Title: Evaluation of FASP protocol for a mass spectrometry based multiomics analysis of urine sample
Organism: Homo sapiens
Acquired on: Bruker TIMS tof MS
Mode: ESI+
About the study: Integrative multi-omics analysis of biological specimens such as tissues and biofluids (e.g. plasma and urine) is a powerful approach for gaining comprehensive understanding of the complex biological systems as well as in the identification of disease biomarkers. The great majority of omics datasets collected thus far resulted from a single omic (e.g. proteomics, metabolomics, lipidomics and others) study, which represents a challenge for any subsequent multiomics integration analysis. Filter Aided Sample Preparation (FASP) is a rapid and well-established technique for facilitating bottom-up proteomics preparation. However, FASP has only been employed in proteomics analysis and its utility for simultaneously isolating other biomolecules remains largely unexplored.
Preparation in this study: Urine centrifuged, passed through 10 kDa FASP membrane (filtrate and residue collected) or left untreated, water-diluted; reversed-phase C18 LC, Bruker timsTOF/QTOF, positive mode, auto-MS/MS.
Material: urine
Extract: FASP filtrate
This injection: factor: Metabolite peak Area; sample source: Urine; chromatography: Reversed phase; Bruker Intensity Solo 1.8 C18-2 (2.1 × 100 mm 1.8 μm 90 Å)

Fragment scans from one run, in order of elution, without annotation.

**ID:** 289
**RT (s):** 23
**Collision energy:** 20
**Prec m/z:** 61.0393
      Mass  rel. int.
=====================
   43.9149         90
   46.6325         90
   53.7718        100

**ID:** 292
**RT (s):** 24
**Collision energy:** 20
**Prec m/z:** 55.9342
      Mass  rel. int.
=====================
   44.2311         16
   44.3262         16
   55.9339        100

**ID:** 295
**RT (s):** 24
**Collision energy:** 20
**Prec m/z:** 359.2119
      Mass  rel. int.
=====================
   68.0471        100
   80.9483         69
   90.0368         13
  140.0872         13
  183.7805         13
  219.9143         13
  240.9967         33
  254.1565         13
  270.0354         33
  280.8648         63
  301.3689         13
  308.1156         13
  320.9738         13
  347.7481         13
  359.2144         69

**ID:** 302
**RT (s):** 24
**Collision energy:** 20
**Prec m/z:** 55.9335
      Mass  rel. int.
=====================
   55.9425        100

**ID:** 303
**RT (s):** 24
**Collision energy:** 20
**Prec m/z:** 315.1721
      Mass  rel. int.
=====================
   56.9644        100
   82.8976         19
   98.0197         19
  225.1117         72
  237.7328         19
  256.1449         19
  259.0711         19
  260.1398         19
  280.7150         19
  309.0129         19

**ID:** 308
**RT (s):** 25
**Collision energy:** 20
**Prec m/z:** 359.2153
      Mass  rel. int.
=====================
   56.8967        100
  125.0513        100
  126.8717        100
  211.2378        100
  214.2133        100
  247.7626        100
  312.9376        100
  316.1264        100

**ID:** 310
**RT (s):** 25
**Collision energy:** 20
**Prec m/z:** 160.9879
      Mass  rel. int.
=====================
   44.4519         21
   44.7626         21
   46.4609         21
   52.9393         55
   56.9405         55
   57.9349        100
   80.1897         21
   81.6175         21
   90.6060         21
   96.4096         21
   96.4467         21
  100.5111         21
  114.8323         21
  118.4136         21
  144.7254         21

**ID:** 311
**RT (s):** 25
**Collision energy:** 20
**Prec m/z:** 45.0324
      Mass  rel. int.
=====================
   44.9784        100

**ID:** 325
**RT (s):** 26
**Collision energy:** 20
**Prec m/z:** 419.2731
      Mass  rel. int.
=====================
   69.0037         22
   70.9564         80
  134.0774         22
  138.8954         22
  182.8378         22
  183.0077         59
  199.7616         22
  220.7728         22
  319.1068         22
  355.2361         51
  376.9572        100
  385.9796         22
  419.2713         27

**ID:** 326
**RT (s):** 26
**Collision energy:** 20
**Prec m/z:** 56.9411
      Mass  rel. int.
=====================
   47.2528        100
   54.7176        100

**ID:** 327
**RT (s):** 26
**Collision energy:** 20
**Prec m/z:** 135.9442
      Mass  rel. int.
=====================
   49.2418         13
   55.9335        100
   56.0110         13
   89.5722         13
   90.0801         13
  131.3055         13

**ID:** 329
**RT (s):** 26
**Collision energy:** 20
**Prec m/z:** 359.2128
      Mass  rel. int.
=====================
   57.0688         55
   68.0461         15
   88.0408         15
   97.0262         58
   97.0914         15
  166.9285         71
  166.9655         18
  211.9532         63
  297.2385         61
  354.1610         15
  359.2138        100
